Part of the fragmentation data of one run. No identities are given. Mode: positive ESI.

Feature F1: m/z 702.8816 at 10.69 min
158.9807 ... 278
159.9856 ... 73
193.1058 ... 82
226.9772 ... 1000
227.9817 ... 155
228.0118 ... 74
294.9751 ... 296
299.0077 ... 73
336.9706 ... 85
362.9675 ... 423
371.2891 ... 73
430.9493 ... 133
502.9350 ... 86
514.9365 ... 71

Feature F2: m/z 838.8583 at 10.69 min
218.9436 ... 118
226.9778 ... 1000
294.9701 ... 491
296.9807 ... 129
325.2039 ... 127
350.1795 ... 118
352.9277 ... 127
362.9677 ... 266
363.9706 ... 122
430.9619 ... 642
497.8730 ... 127
498.9558 ... 444
505.9344 ... 131
515.9576 ... 120

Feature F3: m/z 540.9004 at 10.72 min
129.9857 ... 120
130.9951 ... 132
135.0009 ... 226
158.9633 ... 141
173.0739 ... 129
200.9496 ... 1000
226.9494 ... 153
227.1853 ... 122
267.0506 ... 139
269.0741 ... 212
310.9994 ... 120
407.1949 ... 120
475.2720 ... 125
539.3329 ... 141

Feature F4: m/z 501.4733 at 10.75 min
104.1062 ... 112
123.1155 ... 162
158.9635 ... 1000
161.0531 ... 132
195.0620 ... 129
226.9492 ... 137
252.8824 ... 137
262.2015 ... 198
280.9853 ... 127
294.9332 ... 132
446.3583 ... 124
469.2484 ... 112
499.2261 ... 142
499.3543 ... 271

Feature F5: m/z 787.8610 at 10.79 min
158.9636 ... 150
200.9524 ... 153
226.9502 ... 1000
242.9301 ... 166
243.9435 ... 218
294.9311 ... 280
310.9299 ... 158
311.9203 ... 267
362.9218 ... 218
379.9168 ... 244
380.9417 ... 187
404.9219 ... 194
409.2222 ... 155
430.9133 ... 420

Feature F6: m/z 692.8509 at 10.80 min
123.0338 ... 145
158.9634 ... 224
200.9496 ... 308
226.9479 ... 1000
261.1778 ... 140
265.9595 ... 249
282.9469 ... 143
336.9301 ... 283
352.8892 ... 244
353.9156 ... 180
420.8727 ... 180
438.1095 ... 140
631.3802 ... 150
671.6121 ... 160

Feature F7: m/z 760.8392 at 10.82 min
158.9629 ... 195
200.9477 ... 378
216.9220 ... 371
226.9518 ... 1000
352.8940 ... 410
353.8074 ... 205
353.9134 ... 254
379.9105 ... 212
409.0328 ... 202
420.8696 ... 260
421.9049 ... 309
479.8479 ... 208
558.5457 ... 192
719.8513 ... 208

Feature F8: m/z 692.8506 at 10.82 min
158.9619 ... 221
162.9375 ... 180
200.9518 ... 198
216.9255 ... 363
226.9463 ... 1000
265.9516 ... 147
284.9052 ... 188
362.2537 ... 142
362.9267 ... 140
385.9585 ... 129
478.8371 ... 135
558.4919 ... 277
559.4897 ... 145
565.7888 ... 170

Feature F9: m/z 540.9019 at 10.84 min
132.9874 ... 124
133.9876 ... 120
134.9985 ... 105
136.0016 ... 133
139.0309 ... 112
200.9524 ... 1000
226.9515 ... 99
252.8773 ... 99
265.9607 ... 133
282.9682 ... 107
309.1335 ... 112
310.9136 ... 116
337.9357 ... 144
538.3589 ... 112

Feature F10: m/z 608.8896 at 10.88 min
129.9800 ... 112
134.9981 ... 157
195.0643 ... 123
200.9541 ... 1000
218.1638 ... 138
226.9497 ... 286
263.1304 ... 118
268.9365 ... 112
270.9811 ... 135
275.8978 ... 114
324.2148 ... 112
336.9312 ... 260
339.1395 ... 125
340.1334 ... 116

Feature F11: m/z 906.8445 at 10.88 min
158.9691 ... 125
226.9553 ... 616
230.0986 ... 139
289.1368 ... 158
294.9380 ... 211
362.9312 ... 386
396.9172 ... 117
430.9144 ... 1000
431.9259 ... 120
498.9071 ... 626
566.8922 ... 139
635.8816 ... 120
673.9018 ... 139
820.7894 ... 134

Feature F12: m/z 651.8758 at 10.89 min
158.9674 ... 287
226.9534 ... 1000
230.9265 ... 154
243.9442 ... 502
244.9792 ... 181
310.8424 ... 162
310.9091 ... 154
310.9383 ... 160
319.1890 ... 165
363.9497 ... 197
396.8935 ... 197
462.8754 ... 192
648.4355 ... 250
649.4562 ... 231

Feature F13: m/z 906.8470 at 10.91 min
158.9667 ... 262
200.9516 ... 236
226.9525 ... 1000
243.0239 ... 165
265.9694 ... 197
294.9507 ... 214
362.9272 ... 390
430.9148 ... 718
462.8784 ... 191
498.9055 ... 450
521.3907 ... 168
566.8920 ... 362
730.3214 ... 174
849.0761 ... 197

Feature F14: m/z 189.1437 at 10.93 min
107.0827 ... 90
108.9006 ... 104
134.0961 ... 1000
135.0972 ... 177
144.0773 ... 103
145.0848 ... 92
147.0964 ... 127
149.1201 ... 788
149.1497 ... 108
159.0874 ... 90
160.1138 ... 99
173.1067 ... 103
173.1544 ... 103
174.1243 ... 96

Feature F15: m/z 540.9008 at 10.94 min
129.9882 ... 133
136.0929 ... 151
181.0947 ... 159
193.0842 ... 128
197.9792 ... 143
200.9533 ... 1000
202.9951 ... 104
226.9475 ... 133
270.9756 ... 151
310.9257 ... 104
428.7910 ... 128
433.2740 ... 115
499.3997 ... 125
538.5971 ... 109

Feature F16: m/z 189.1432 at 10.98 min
121.0871 ... 223
130.0645 ... 138
134.0965 ... 1000
135.1016 ... 269
148.1117 ... 289
149.0698 ... 161
149.1200 ... 916
150.1298 ... 148
158.1008 ... 148
160.1570 ... 148
161.1079 ... 146
173.1102 ... 542
174.1285 ... 338
189.1408 ... 143

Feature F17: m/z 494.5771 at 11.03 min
149.0525 ... 510
158.9631 ... 1000
221.1216 ... 539
224.8840 ... 441
226.9523 ... 441
242.2887 ... 745
248.1348 ... 412
263.1265 ... 480
270.3187 ... 520
321.1930 ... 431
359.2032 ... 637
372.8564 ... 412
426.2275 ... 578
480.8385 ... 431

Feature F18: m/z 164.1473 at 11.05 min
79.0535 ... 51
94.0636 ... 44
103.0512 ... 44
117.0642 ... 48
120.0795 ... 248
132.0799 ... 47
134.0948 ... 596
135.1032 ... 1000
136.1088 ... 189
146.0913 ... 43
147.1044 ... 59
148.1116 ... 144
149.1176 ... 275
162.1287 ... 45

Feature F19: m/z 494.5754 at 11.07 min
135.0565 ... 869
165.9346 ... 820
205.0439 ... 754
207.1381 ... 837
242.2751 ... 968
256.9478 ... 919
260.1190 ... 1000
270.3133 ... 754
271.1302 ... 885
289.1586 ... 853
307.2229 ... 804
375.2799 ... 804
381.3222 ... 1000
492.5547 ... 787

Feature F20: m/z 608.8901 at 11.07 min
108.9646 ... 113
129.9889 ... 128
150.1205 ... 117
158.9635 ... 119
163.0325 ... 130
200.9510 ... 1000
226.9512 ... 203
235.1418 ... 124
244.9776 ... 111
249.1098 ... 113
298.9149 ... 109
312.9633 ... 109
331.1801 ... 111
413.3049 ... 109

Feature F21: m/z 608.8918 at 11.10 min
200.9542 ... 1000
226.9526 ... 221
250.1524 ... 174
250.1901 ... 174
265.9674 ... 189
267.9758 ... 150
269.9472 ... 155
270.9801 ... 177
336.9305 ... 590
402.9192 ... 157
404.9164 ... 543
405.9128 ... 145
430.9341 ... 194
540.8461 ... 189

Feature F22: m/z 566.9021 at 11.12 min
136.0462 ... 63
158.9660 ... 494
159.9657 ... 60
160.9684 ... 59
200.9442 ... 68
226.9513 ... 1000
227.9651 ... 64
228.9728 ... 55
282.2766 ... 75
284.9612 ... 71
294.9402 ... 163
296.9506 ... 71
371.2588 ... 70
500.3733 ... 55

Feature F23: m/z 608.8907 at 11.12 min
129.9890 ... 90
158.9639 ... 175
197.9697 ... 95
200.9530 ... 1000
226.9488 ... 235
227.9561 ... 92
265.9662 ... 201
270.9832 ... 228
283.2672 ... 98
310.1887 ... 129
336.9285 ... 212
393.3313 ... 88
409.2897 ... 98
511.0966 ... 93

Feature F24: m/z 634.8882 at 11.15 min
158.9635 ... 259
200.9484 ... 67
221.1078 ... 67
226.9497 ... 1000
285.9242 ... 77
294.7748 ... 67
294.9339 ... 186
312.9758 ... 69
351.2258 ... 67
362.1859 ... 82
362.9234 ... 223
371.1642 ... 63
404.9140 ... 82
461.3285 ... 66

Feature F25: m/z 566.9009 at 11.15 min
157.0873 ... 51
158.9634 ... 247
161.1188 ... 56
216.9343 ... 52
226.9511 ... 1000
227.9529 ... 51
229.9480 ... 46
252.8699 ... 48
294.9370 ... 194
317.0342 ... 54
362.9252 ... 210
430.9258 ... 85
565.2735 ... 51
565.3682 ... 49

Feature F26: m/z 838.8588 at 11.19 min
158.9602 ... 359
226.9505 ... 1000
242.9240 ... 152
249.1202 ... 145
294.9400 ... 352
362.9285 ... 786
404.9150 ... 177
413.9259 ... 147
430.9124 ... 828
498.8965 ... 337
540.7843 ... 155
566.8807 ... 177
583.8638 ... 160
645.8961 ... 182

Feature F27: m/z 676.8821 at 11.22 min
158.9623 ... 200
189.1688 ... 114
197.0755 ... 159
200.9526 ... 1000
255.9412 ... 150
268.9624 ... 116
270.9818 ... 228
310.9241 ... 131
336.9283 ... 380
340.9067 ... 143
393.2564 ... 159
580.8129 ... 166
598.8359 ... 140
599.5374 ... 124

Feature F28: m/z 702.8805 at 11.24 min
158.9651 ... 211
197.0807 ... 58
226.9515 ... 1000
227.9563 ... 65
250.1191 ... 60
294.9403 ... 153
301.9005 ... 68
311.1458 ... 58
311.9256 ... 56
336.9309 ... 61
362.9270 ... 208
420.8279 ... 58
430.9200 ... 83
564.4960 ... 58

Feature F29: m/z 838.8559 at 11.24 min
158.9621 ... 163
218.9215 ... 99
226.9486 ... 888
227.9519 ... 102
294.9413 ... 201
326.8879 ... 104
336.9419 ... 114
362.9253 ... 826
430.9155 ... 1000
490.8734 ... 133
498.9019 ... 172
499.9229 ... 108
566.8857 ... 159
838.8485 ... 99

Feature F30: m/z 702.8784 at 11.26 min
158.9618 ... 171
200.9483 ... 53
216.9268 ... 52
226.9522 ... 1000
227.9544 ... 94
228.9544 ... 100
243.9309 ... 52
294.9416 ... 117
344.0883 ... 57
362.9211 ... 236
430.9136 ... 112
441.3463 ... 51
472.9098 ... 55
503.1766 ... 52

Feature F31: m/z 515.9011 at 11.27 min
158.9649 ... 251
173.0884 ... 171
175.9547 ... 299
226.9500 ... 1000
227.9554 ... 125
242.9603 ... 171
243.9436 ... 418
243.9757 ... 156
259.9489 ... 171
294.9327 ... 188
297.1079 ... 117
311.9335 ... 139
381.2917 ... 212
453.7875 ... 117

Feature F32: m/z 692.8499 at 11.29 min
158.9622 ... 301
189.0210 ... 181
200.9515 ... 199
216.9231 ... 187
226.9510 ... 1000
285.9161 ... 193
294.9468 ... 263
336.9225 ... 275
353.0171 ... 193
393.3037 ... 181
404.9149 ... 257
420.8831 ... 345
457.3521 ... 199
472.9019 ... 205

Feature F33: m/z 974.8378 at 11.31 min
158.9707 ... 178
226.9485 ... 514
265.9709 ... 157
362.9277 ... 397
430.9128 ... 1000
431.9128 ... 169
498.9034 ... 597
506.9202 ... 206
556.8621 ... 157
564.8509 ... 160
566.8829 ... 234
634.8658 ... 351
802.5559 ... 160
873.7427 ... 169

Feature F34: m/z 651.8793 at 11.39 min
107.9689 ... 208
158.9733 ... 158
175.9463 ... 142
200.9522 ... 246
226.9511 ... 1000
243.9423 ... 249
244.9796 ... 221
252.1638 ... 161
293.1500 ... 186
294.9354 ... 161
379.9312 ... 142
397.1820 ... 139
401.9414 ... 167
582.4653 ... 134

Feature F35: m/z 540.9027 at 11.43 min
135.0128 ... 184
200.9543 ... 1000
200.9907 ... 125
209.1095 ... 116
217.9263 ... 130
226.9548 ... 229
228.9624 ... 130
336.9284 ... 205
339.2502 ... 151
362.9337 ... 139
398.1879 ... 120
483.1654 ... 120
519.0994 ... 111
538.5889 ... 149

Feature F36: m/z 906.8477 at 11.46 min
226.9546 ... 571
294.9467 ... 243
310.1399 ... 123
362.9291 ... 618
430.9146 ... 1000
431.9233 ... 149
439.1644 ... 110
441.2898 ... 108
498.9076 ... 313
499.1426 ... 136
566.8957 ... 272
605.4458 ... 114
634.8920 ... 196
904.7628 ... 136

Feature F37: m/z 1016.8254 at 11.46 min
158.9603 ... 160
174.9416 ... 174
200.9599 ... 162
216.9271 ... 168
226.9574 ... 1000
270.9767 ... 165
362.9205 ... 256
401.9307 ... 146
430.9232 ... 162
488.8761 ... 146
540.8945 ... 226
608.8808 ... 237
676.8736 ... 212
877.4824 ... 157

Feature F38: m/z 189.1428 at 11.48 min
119.0766 ... 104
120.0798 ... 104
133.0817 ... 192
134.0968 ... 1000
135.1025 ... 299
145.0809 ... 120
149.1214 ... 549
150.1253 ... 146
160.1147 ... 154
171.0793 ... 100
173.1071 ... 206
174.1151 ... 379
175.1379 ... 188
189.1440 ... 261

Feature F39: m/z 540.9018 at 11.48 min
135.0036 ... 275
200.9535 ... 1000
201.9495 ... 142
204.0662 ... 171
268.9768 ... 168
292.9668 ... 136
294.9322 ... 142
296.2940 ... 159
308.9052 ... 151
336.9223 ... 168
351.1816 ... 186
538.3219 ... 142
538.4281 ... 174
539.2643 ... 188

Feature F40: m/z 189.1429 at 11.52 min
94.0696 ... 104
118.0684 ... 115
119.0783 ... 120
121.0914 ... 172
134.1025 ... 1000
135.1009 ... 253
146.1036 ... 208
147.1108 ... 147
148.1180 ... 102
149.1252 ... 923
150.1265 ... 208
159.1072 ... 106
172.1122 ... 104
174.1154 ... 108

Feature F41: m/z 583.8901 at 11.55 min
106.9623 ... 120
107.9793 ... 125
128.9661 ... 139
158.9850 ... 596
174.9603 ... 136
226.9827 ... 1000
227.0754 ... 150
227.1474 ... 129
241.9378 ... 134
242.9543 ... 222
243.9730 ... 552
311.9657 ... 150
525.4341 ... 143
581.4829 ... 127

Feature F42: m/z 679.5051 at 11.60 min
158.9846 ... 387
200.9788 ... 1000
201.9776 ... 306
216.9508 ... 430
226.9822 ... 506
319.1469 ... 251
336.9701 ... 894
341.2044 ... 243
355.1751 ... 243
404.9626 ... 319
412.8938 ... 247
508.3990 ... 251
677.5328 ... 413
677.6050 ... 238

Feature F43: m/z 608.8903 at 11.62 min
133.9899 ... 116
134.9985 ... 118
200.9510 ... 1000
201.9592 ... 133
226.9540 ... 203
227.9569 ... 112
235.1321 ... 102
323.1559 ... 102
335.2519 ... 116
336.9247 ... 197
339.0450 ... 104
357.2387 ... 129
521.8361 ... 108
574.7545 ... 129

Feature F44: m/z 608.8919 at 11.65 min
135.0009 ... 203
200.9521 ... 1000
216.9234 ... 113
226.9523 ... 216
227.9565 ... 111
242.9383 ... 125
243.9320 ... 123
265.9669 ... 123
266.9614 ... 218
270.9722 ... 125
277.1368 ... 195
336.9189 ... 187
472.8834 ... 119
541.3325 ... 129

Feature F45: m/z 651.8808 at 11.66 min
158.9644 ... 136
200.9512 ... 233
226.9509 ... 1000
227.9585 ... 157
242.9259 ... 163
243.0159 ... 154
243.9362 ... 157
336.9298 ... 148
362.9223 ... 145
378.9086 ... 193
394.8830 ... 157
454.3129 ... 157
460.4119 ... 142
649.4281 ... 199

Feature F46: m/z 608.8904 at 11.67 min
158.9604 ... 205
197.9742 ... 101
200.9527 ... 1000
201.1881 ... 111
201.9583 ... 153
266.9492 ... 97
270.9785 ... 246
294.9615 ... 137
311.1464 ... 93
316.9550 ... 107
339.0280 ... 109
486.8701 ... 101
515.8093 ... 107
535.1840 ... 123

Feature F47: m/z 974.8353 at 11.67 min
135.9998 ... 169
216.9330 ... 175
226.9538 ... 1000
294.9374 ... 338
362.9236 ... 350
430.9167 ... 613
495.8297 ... 284
498.8991 ... 441
566.8896 ... 311
572.8594 ... 233
632.7912 ... 175
634.8772 ... 211
701.8223 ... 184
702.8676 ... 221

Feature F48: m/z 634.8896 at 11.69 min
90.9823 ... 39
158.9652 ... 328
158.9911 ... 39
160.9696 ... 35
179.0766 ... 46
200.9485 ... 61
226.9523 ... 1000
227.9570 ... 37
229.9725 ... 43
294.9380 ... 152
298.9109 ... 44
362.9330 ... 39
430.9221 ... 105
447.3032 ... 36

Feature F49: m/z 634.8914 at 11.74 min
137.0556 ... 38
158.9633 ... 167
200.9528 ... 63
226.9523 ... 1000
226.9927 ... 62
227.9594 ... 97
228.9566 ... 39
273.1401 ... 45
294.9385 ... 192
343.1521 ... 38
363.9368 ... 41
438.9090 ... 51
489.3633 ... 40
598.3882 ... 40

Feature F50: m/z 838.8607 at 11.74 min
158.9634 ... 183
216.9264 ... 151
226.9523 ... 1000
294.9337 ... 292
362.9258 ... 891
362.9693 ... 239
420.8900 ... 147
430.9153 ... 981
479.1984 ... 143
498.9016 ... 273
499.8936 ... 188
566.8807 ... 200
568.8226 ... 143
656.8304 ... 147

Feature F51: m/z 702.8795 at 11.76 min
158.9638 ... 98
226.9518 ... 1000
250.0656 ... 53
255.0247 ... 46
265.9598 ... 80
267.9837 ... 46
294.9379 ... 104
295.0909 ... 51
318.9488 ... 46
362.9257 ... 264
364.9352 ... 83
430.9106 ... 56
562.8282 ... 59
638.8721 ... 46

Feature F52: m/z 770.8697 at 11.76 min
158.9664 ... 79
226.9520 ... 1000
228.9557 ... 81
280.8902 ... 70
294.9427 ... 184
336.9273 ... 68
362.9229 ... 491
364.9162 ... 143
427.1551 ... 91
430.9155 ... 331
434.8772 ... 74
498.8898 ... 71
519.3535 ... 75
528.9032 ... 72

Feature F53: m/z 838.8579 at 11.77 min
158.9654 ... 568
216.9249 ... 197
226.9523 ... 1000
294.9419 ... 366
362.9234 ... 983
385.1599 ... 158
410.9052 ... 158
430.9116 ... 814
447.9138 ... 167
498.8989 ... 205
499.9074 ... 172
566.8832 ... 191
592.8451 ... 158
657.1401 ... 156

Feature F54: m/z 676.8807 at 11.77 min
129.9867 ... 121
137.0623 ... 98
200.9543 ... 1000
226.9496 ... 222
228.9574 ... 100
233.0681 ... 86
265.9609 ... 136
270.9697 ... 88
336.9249 ... 240
337.9180 ... 100
339.0311 ... 95
404.9204 ... 98
430.9129 ... 164
604.4340 ... 136

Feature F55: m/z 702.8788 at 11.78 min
158.9648 ... 190
159.9672 ... 82
226.9503 ... 1000
227.9573 ... 85
228.9553 ... 76
249.1631 ... 47
294.9380 ... 227
361.1317 ... 56
362.9277 ... 187
363.9269 ... 73
429.8491 ... 47
430.9112 ... 179
502.8549 ... 56
700.5966 ... 50

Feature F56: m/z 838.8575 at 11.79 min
226.9498 ... 675
243.9383 ... 95
294.9383 ... 336
362.9254 ... 689
430.9113 ... 1000
431.0920 ... 83
462.8837 ... 102
464.8983 ... 84
498.9064 ... 357
566.8901 ... 78
634.8940 ... 108
750.8529 ... 78
792.7640 ... 75
797.8151 ... 79

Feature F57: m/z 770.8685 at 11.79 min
150.1278 ... 72
158.9676 ... 77
195.0324 ... 104
205.0467 ... 66
226.9514 ... 1000
227.9498 ... 112
278.8757 ... 76
284.9102 ... 88
294.9398 ... 244
362.9248 ... 425
363.9336 ... 72
430.9102 ... 245
498.8862 ... 131
556.8618 ... 75

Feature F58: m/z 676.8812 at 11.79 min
158.9686 ... 176
159.9672 ... 168
200.9518 ... 461
226.9465 ... 366
265.9602 ... 226
294.9386 ... 204
322.1340 ... 193
333.9513 ... 170
336.9261 ... 1000
337.9230 ... 212
364.2434 ... 179
404.9143 ... 313
430.9109 ... 218
472.9037 ... 271

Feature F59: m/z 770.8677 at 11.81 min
158.9636 ... 111
158.9876 ... 85
226.9532 ... 1000
227.9583 ... 140
228.9611 ... 84
294.9388 ... 297
301.2188 ... 91
328.9828 ... 85
352.9016 ... 151
362.9276 ... 567
420.9067 ... 128
430.9105 ... 285
432.9235 ... 96
573.8607 ... 85

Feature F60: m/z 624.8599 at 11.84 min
210.1081 ... 143
216.9225 ... 346
218.9211 ... 173
226.9542 ... 1000
227.9564 ... 164
236.1415 ... 206
245.0999 ... 149
250.1230 ... 155
270.9783 ... 140
297.0298 ... 137
328.9178 ... 143
352.8979 ... 140
355.0321 ... 146
512.3578 ... 143

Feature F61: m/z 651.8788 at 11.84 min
107.9651 ... 301
125.0253 ... 182
158.9636 ... 280
200.1271 ... 161
200.9529 ... 161
226.9511 ... 1000
243.9422 ... 310
245.1092 ... 173
293.0985 ... 170
294.9583 ... 211
325.8391 ... 167
352.8904 ... 161
394.9003 ... 185
620.9279 ... 167

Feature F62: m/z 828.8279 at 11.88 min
158.9646 ... 210
200.9499 ... 459
216.9251 ... 160
226.9524 ... 1000
270.9756 ... 280
294.9431 ... 238
326.8995 ... 168
336.9208 ... 249
352.8985 ... 373
353.9140 ... 168
362.9331 ... 230
420.8827 ... 322
447.8995 ... 168
488.8725 ... 224

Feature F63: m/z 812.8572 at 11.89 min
124.9696 ... 95
150.1269 ... 1000
151.1308 ... 281
226.9504 ... 73
404.9161 ... 170
405.9310 ... 95
469.9371 ... 118
472.9028 ... 183
474.9515 ... 79
540.8873 ... 196
608.8718 ... 132
609.8688 ... 171
634.8579 ... 78
676.8679 ... 172

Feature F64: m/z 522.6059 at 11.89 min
123.0437 ... 825
166.0453 ... 825
175.9545 ... 772
214.2447 ... 983
254.2948 ... 966
270.2828 ... 1000
351.1913 ... 913
366.8890 ... 877
367.0682 ... 772
385.2819 ... 755
452.3525 ... 790
469.3299 ... 860
473.4088 ... 966
520.7979 ... 948

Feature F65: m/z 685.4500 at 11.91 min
206.8922 ... 291
226.9528 ... 1000
243.9411 ... 218
276.8759 ... 236
311.9226 ... 232
350.2256 ... 341
412.2139 ... 218
462.0415 ... 236
472.8716 ... 214
477.9007 ... 250
606.9082 ... 223
619.3857 ... 227
619.5294 ... 227
683.6307 ... 255

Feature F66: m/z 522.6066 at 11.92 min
200.9554 ... 426
216.9182 ... 339
226.9458 ... 478
247.1039 ... 365
252.9659 ... 461
270.3087 ... 435
283.0662 ... 435
293.1322 ... 339
297.8532 ... 408
387.0884 ... 461
391.2028 ... 452
431.2457 ... 382
515.2713 ... 643
520.5795 ... 1000

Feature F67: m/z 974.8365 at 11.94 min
226.9498 ... 518
294.9377 ... 436
312.0028 ... 171
312.2032 ... 210
362.9289 ... 567
430.9129 ... 1000
498.9011 ... 213
516.8888 ... 171
566.8835 ... 445
634.8740 ... 326
702.8491 ... 229
719.8555 ... 271
744.8608 ... 177
770.8600 ... 177

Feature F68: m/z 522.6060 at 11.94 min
136.0529 ... 861
209.0759 ... 707
235.9236 ... 830
250.8718 ... 631
277.1336 ... 1000
282.3094 ... 892
344.8786 ... 600
366.8994 ... 569
371.1583 ... 554
382.3060 ... 661
464.4907 ... 646
519.3577 ... 615
520.2471 ... 661
520.5878 ... 600

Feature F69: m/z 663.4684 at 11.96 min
158.9643 ... 125
226.9509 ... 440
249.1063 ... 115
325.1519 ... 123
362.9209 ... 166
363.2942 ... 112
378.9076 ... 119
439.2286 ... 133
495.2587 ... 415
496.2682 ... 147
551.3218 ... 1000
552.3340 ... 374
607.3909 ... 466
608.3925 ... 301

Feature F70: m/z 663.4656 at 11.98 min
227.9535 ... 150
234.9169 ... 141
294.9380 ... 200
430.2306 ... 139
495.2670 ... 745
496.2685 ... 228
509.9779 ... 155
551.3261 ... 1000
551.4155 ... 153
552.3324 ... 317
553.3270 ... 194
607.3844 ... 403
608.3905 ... 526
663.4569 ... 294

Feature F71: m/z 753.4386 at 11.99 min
117.0865 ... 169
149.0938 ... 199
226.9520 ... 430
228.9552 ... 175
336.9394 ... 163
476.8885 ... 234
685.4332 ... 1000
686.4388 ... 641
687.4395 ... 240
709.3887 ... 386
709.8602 ... 163
710.3802 ... 546
711.3630 ... 184
712.3889 ... 208

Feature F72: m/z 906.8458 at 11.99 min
107.9639 ... 183
158.9668 ... 452
200.9558 ... 212
226.9494 ... 404
241.1683 ... 186
256.9488 ... 183
270.9838 ... 186
328.9144 ... 205
362.9262 ... 853
430.9170 ... 1000
498.8983 ... 971
566.8966 ... 359
567.8792 ... 196
634.8938 ... 381

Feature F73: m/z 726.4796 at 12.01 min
158.9617 ... 41
226.9511 ... 37
270.9800 ... 31
685.4343 ... 1000
686.4380 ... 560
687.4404 ... 166

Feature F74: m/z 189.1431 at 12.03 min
72.9048 ... 155
90.0481 ... 98
118.0611 ... 102
119.0709 ... 120
134.0955 ... 1000
135.0982 ... 234
145.0861 ... 136
149.1198 ... 639
150.1176 ... 136
158.0894 ... 134
160.1129 ... 257
171.0931 ... 159
173.1072 ... 134
174.1072 ... 120

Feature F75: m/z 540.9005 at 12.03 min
90.9758 ... 130
129.9885 ... 160
135.0039 ... 144
137.0571 ... 157
165.0917 ... 135
200.9506 ... 1000
201.1689 ... 152
226.9524 ... 219
271.9852 ... 130
277.1825 ... 187
281.2963 ... 173
282.1313 ... 152
407.2006 ... 176
538.3486 ... 154

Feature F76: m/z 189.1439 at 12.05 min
106.0629 ... 113
124.9755 ... 132
134.0969 ... 1000
135.1044 ... 143
146.0827 ... 105
148.1089 ... 150
149.1195 ... 506
150.1224 ... 111
151.1092 ... 120
156.0839 ... 105
160.1077 ... 265
161.0988 ... 109
175.1123 ... 100
189.1403 ... 233

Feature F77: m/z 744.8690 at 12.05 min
158.9603 ... 253
200.9483 ... 478
226.9486 ... 336
265.9522 ... 224
268.9363 ... 349
270.9706 ... 179
284.9160 ... 170
294.9399 ... 212
336.9264 ... 1000
337.9325 ... 173
362.9271 ... 260
404.9118 ... 423
579.4196 ... 189
608.8904 ... 276

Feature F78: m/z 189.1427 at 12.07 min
106.9031 ... 102
134.0956 ... 1000
134.1252 ... 94
135.1026 ... 127
149.1206 ... 559
150.1193 ... 138
159.0898 ... 155
160.0954 ... 101
160.1148 ... 149
160.1433 ... 79
170.0927 ... 79
173.1074 ... 79
174.1181 ... 74
189.1404 ... 76

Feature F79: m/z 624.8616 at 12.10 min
135.0032 ... 170
144.1196 ... 207
158.9636 ... 278
200.9529 ... 401
216.9233 ... 290
217.0408 ... 168
218.9170 ... 520
226.9493 ... 1000
255.1235 ... 159
294.9162 ... 162
362.9209 ... 219
363.9356 ... 159
406.9326 ... 170
582.3038 ... 176

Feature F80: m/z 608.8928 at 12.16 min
129.9848 ... 103
135.0015 ... 75
158.9663 ... 85
200.9533 ... 1000
201.9483 ... 74
202.9579 ... 91
226.9513 ... 151
252.9575 ... 80
336.9147 ... 90
349.2623 ... 143
393.3004 ... 98
404.9255 ... 74
430.9069 ... 82
434.8869 ... 90

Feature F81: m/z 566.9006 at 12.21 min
158.9631 ... 333
216.9253 ... 62
217.1171 ... 64
226.9505 ... 1000
227.9510 ... 126
228.9547 ... 68
255.1643 ... 66
292.0830 ... 52
294.9363 ... 79
295.0394 ... 64
295.9562 ... 55
496.8216 ... 77
532.8141 ... 63
534.3404 ... 63

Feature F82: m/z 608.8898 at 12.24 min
134.9994 ... 106
158.9646 ... 140
164.0836 ... 79
200.9518 ... 1000
203.1842 ... 79
211.0892 ... 85
226.9524 ... 254
232.0603 ... 91
265.9647 ... 82
266.9614 ... 103
336.9243 ... 189
394.8948 ... 90
542.8384 ... 106
606.3675 ... 125

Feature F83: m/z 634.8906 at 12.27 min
158.9635 ... 302
181.1295 ... 49
226.9491 ... 1000
227.1996 ... 51
228.9499 ... 76
234.8920 ... 50
294.9344 ... 83
362.9212 ... 142
394.1911 ... 51
420.8804 ... 67
494.8266 ... 49
524.8590 ... 50
560.8406 ... 62
574.3008 ... 49

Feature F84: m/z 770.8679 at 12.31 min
158.9635 ... 129
159.9652 ... 74
190.9274 ... 83
200.9469 ... 80
216.9093 ... 68
226.9487 ... 1000
294.9306 ... 240
362.9191 ... 225
375.1557 ... 73
430.9044 ... 274
447.8954 ... 87
498.8943 ... 84
566.8715 ... 96
702.8859 ... 74

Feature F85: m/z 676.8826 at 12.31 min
157.1161 ... 132
158.9625 ... 146
197.0698 ... 139
200.9500 ... 1000
226.9464 ... 375
270.9731 ... 181
336.2840 ... 128
336.9227 ... 607
337.9161 ... 137
362.9122 ... 130
362.9575 ... 132
404.9112 ... 163
430.8801 ... 132
583.8684 ... 132

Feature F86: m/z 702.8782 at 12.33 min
135.0760 ... 43
158.9638 ... 65
200.9503 ... 46
216.9216 ... 49
226.9498 ... 1000
227.9548 ... 85
228.0375 ... 41
294.9418 ... 229
362.9198 ... 360
364.9215 ... 77
430.9101 ... 99
526.3652 ... 50
566.8665 ... 42
701.2762 ... 42

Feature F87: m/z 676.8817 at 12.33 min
200.9522 ... 293
201.9522 ... 239
226.9536 ... 503
265.9613 ... 235
336.9243 ... 1000
349.1609 ... 206
404.9093 ... 619
406.1104 ... 200
406.9651 ... 242
430.9102 ... 264
446.9200 ... 210
469.9106 ... 197
472.8938 ... 626
673.5653 ... 187

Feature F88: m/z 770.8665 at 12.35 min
106.9522 ... 79
158.9665 ... 112
226.9511 ... 1000
227.9561 ... 126
294.9375 ... 308
348.9920 ... 75
362.9232 ... 565
363.9214 ... 75
367.0659 ... 71
388.8346 ... 78
430.9110 ... 282
439.8850 ... 67
498.9075 ... 65
568.8856 ... 77

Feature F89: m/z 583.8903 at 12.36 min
107.9631 ... 146
158.9650 ... 488
161.0205 ... 132
162.9964 ... 154
197.9806 ... 176
200.9511 ... 226
213.9143 ... 135
222.9140 ... 146
226.9505 ... 1000
243.9391 ... 311
244.9362 ... 146
277.0698 ... 182
527.4009 ... 141
548.3453 ... 198

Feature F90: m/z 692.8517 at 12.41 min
158.9607 ... 327
216.9218 ... 192
226.9479 ... 1000
270.9712 ... 202
294.9348 ... 276
420.8845 ... 219
421.8951 ... 280
421.9019 ... 252
422.8797 ... 327
431.9175 ... 189
476.8749 ... 195
488.8590 ... 367
490.8838 ... 239
689.4775 ... 202

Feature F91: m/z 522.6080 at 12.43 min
90.9698 ... 703
123.0380 ... 703
135.0509 ... 635
183.0126 ... 946
184.8913 ... 1000
191.0549 ... 622
226.9500 ... 811
230.9202 ... 676
268.2913 ... 770
301.1776 ... 716
320.1951 ... 676
377.1648 ... 892
385.1335 ... 932
520.3205 ... 757

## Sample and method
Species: Acropora yongei
Mass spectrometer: maXis
Study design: Acropora yongei corals were examined for changes in platelet-activating factor (PAF) and related lipids under tissue growth, shading versus higher UV light, and competitive interactions.
Preparation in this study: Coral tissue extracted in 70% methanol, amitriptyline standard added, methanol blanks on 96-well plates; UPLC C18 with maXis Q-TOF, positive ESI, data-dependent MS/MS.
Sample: extract: 70% methanol; method: C18 UPLC, positive ESI, maXis Q-TOF; material: coral tissue extract
Dataset: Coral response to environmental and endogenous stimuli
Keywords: coral, bleaching, growth, ontogeny
